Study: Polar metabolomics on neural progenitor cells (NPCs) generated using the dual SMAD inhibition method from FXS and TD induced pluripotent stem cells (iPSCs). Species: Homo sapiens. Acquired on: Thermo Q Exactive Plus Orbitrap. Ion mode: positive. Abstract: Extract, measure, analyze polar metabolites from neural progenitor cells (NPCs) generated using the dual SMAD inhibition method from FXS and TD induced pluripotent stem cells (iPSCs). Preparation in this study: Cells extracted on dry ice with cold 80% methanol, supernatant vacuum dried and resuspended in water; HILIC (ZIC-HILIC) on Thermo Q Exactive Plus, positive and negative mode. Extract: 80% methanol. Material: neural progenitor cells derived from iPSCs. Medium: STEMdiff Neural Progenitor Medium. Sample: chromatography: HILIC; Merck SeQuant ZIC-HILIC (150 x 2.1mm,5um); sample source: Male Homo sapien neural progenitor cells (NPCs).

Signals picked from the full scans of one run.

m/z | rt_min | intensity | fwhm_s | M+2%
94.046 | 6.26 | 6.6e4 | 30 | -
284.206 | 6.26 | 6.4e4 | 13 | -
98.080 | 6.26 | 5.9e4 | 27 | -
200.201 | 6.26 | 5.6e4 | 10 | -
252.144 | 6.26 | 5.4e4 | 13 | -
217.068 | 6.29 | 9.6e4 | 16 | -
544.457 | 6.29 | 7.4e4 | 39 | -
146.027 | 6.29 | 6.8e4 | 26 | -
126.092 | 6.29 | 6.1e4 | 24 | -
159.100 | 6.29 | 5.6e4 | 14 | -
407.269 | 6.31 | 2.7e5 | 43 | -
339.264 | 6.31 | 2.3e5 | 26 | -
168.069 | 6.31 | 1.3e5 | 17 | -
380.241 | 6.31 | 1.2e5 | 43 | -
178.108 | 6.31 | 1.2e5 | 48 | -
149.071 | 6.31 | 1.1e5 | 44 | -
308.091 | 6.31 | 8.8e4 | 36 | -
560.470 | 6.31 | 8.1e4 | 34 | -
105.074 | 6.31 | 7.1e4 | 36 | -
212.105 | 6.31 | 7.0e4 | 9 | -
129.055 | 6.31 | 5.7e4 | 30 | -
113.071 | 6.33 | 3.1e5 | 120 | -
288.203 | 6.33 | 1.4e5 | 20 | -
391.284 | 6.33 | 1.2e5 | 47 | -
220.041 | 6.33 | 8.9e4 | 13 | -
280.162 | 6.33 | 8.0e4 | 39 | -
82.014 | 6.33 | 6.9e4 | 31 | -
206.129 | 6.33 | 6.2e4 | 41 | -
384.083 | 6.33 | 6.0e4 | 11 | -
396.916 | 6.33 | 4.8e4 | 11 | -
205.108 | 6.33 | 4.7e4 | 20 | -
115.054 | 6.33 | 4.5e4 | 14 | -
129.102 | 6.36 | 4.0e5 | 43 | -
244.079 | 6.36 | 3.7e5 | 27 | -
166.072 | 6.36 | 2.2e5 | 16 | -
221.075 | 6.36 | 1.6e5 | 16 | -
193.095 | 6.36 | 1.5e5 | 23 | -
134.071 | 6.36 | 1.1e5 | 44 | -
198.124 | 6.36 | 7.5e4 | 24 | -
247.129 | 6.36 | 7.5e4 | 16 | -
111.044 | 6.36 | 5.3e4 | 19 | -
786.599 | 6.36 | 5.0e4 | 11 | -
116.062 | 6.36 | 5.0e4 | 16 | -
114.128 | 6.36 | 4.9e4 | 23 | -
81.045 | 6.38 | 5.5e5 | 19 | -
356.185 | 6.38 | 2.5e5 | 11 | -
213.123 | 6.38 | 2.1e5 | 51 | -
161.096 | 6.38 | 1.8e5 | 50 | -
125.038 | 6.38 | 1.4e5 | 48 | -
229.118 | 6.38 | 1.3e5 | 17 | -
214.099 | 6.38 | 1.0e5 | 26 | -
175.071 | 6.38 | 9.2e4 | 14 | -
257.074 | 6.38 | 8.8e4 | 10 | -
354.078 | 6.38 | 7.2e4 | 13 | -
260.053 | 6.38 | 6.9e4 | 11 | -
232.075 | 6.38 | 6.2e4 | 14 | -
154.086 | 6.38 | 5.9e4 | 34 | -
114.111 | 6.38 | 5.8e4 | 24 | -
186.008 | 6.38 | 4.8e4 | 19 | -
177.077 | 6.38 | 4.7e4 | 24 | -
162.050 | 6.40 | 5.0e5 | 13 | -
122.081 | 6.40 | 3.7e5 | 44 | -
130.086 | 6.40 | 3.4e5 | 24 | -
362.101 | 6.40 | 1.9e5 | 17 | -
284.197 | 6.40 | 1.7e5 | 41 | -
202.043 | 6.40 | 1.6e5 | 14 | -
126.055 | 6.40 | 1.6e5 | 46 | -
196.064 | 6.40 | 1.3e5 | 13 | -
304.300 | 6.40 | 1.3e5 | 46 | -
208.100 | 6.40 | 1.2e5 | 26 | -
407.159 | 6.40 | 9.7e4 | 16 | -
218.113 | 6.40 | 7.2e4 | 27 | -
263.135 | 6.40 | 6.9e4 | 10 | -
215.094 | 6.40 | 5.3e4 | 14 | -
136.112 | 6.40 | 5.1e4 | 31 | -
155.093 | 6.40 | 4.2e4 | 14 | -
217.118 | 6.43 | 2.2e5 | 20 | -
298.161 | 6.43 | 1.4e5 | 11 | -
320.143 | 6.43 | 1.3e5 | 11 | -
301.111 | 6.43 | 1.1e5 | 7 | -
160.116 | 6.43 | 9.2e4 | 40 | -
261.121 | 6.43 | 8.6e4 | 21 | -
238.086 | 6.43 | 8.1e4 | 9 | -
314.138 | 6.43 | 7.8e4 | 6 | -
400.136 | 6.43 | 7.8e4 | 9 | -
285.095 | 6.43 | 7.5e4 | 16 | -
374.214 | 6.43 | 7.5e4 | 6 | -
212.085 | 6.43 | 6.7e4 | 24 | -
378.154 | 6.43 | 6.0e4 | 7 | -
377.229 | 6.43 | 5.9e4 | 33 | -
175.119 | 6.43 | 5.8e4 | 19 | -
628.374 | 6.43 | 5.7e4 | 11 | -
99.075 | 6.43 | 5.1e4 | 14 | -
198.974 | 6.43 | 4.8e4 | 10 | -
226.180 | 6.43 | 3.9e4 | 20 | -
364.171 | 6.45 | 2.9e5 | 14 | -
222.108 | 6.45 | 2.1e5 | 11 | -
257.124 | 6.45 | 1.8e5 | 20 | -
144.138 | 6.45 | 1.2e5 | 48 | -
225.196 | 6.45 | 5.6e4 | 29 | -
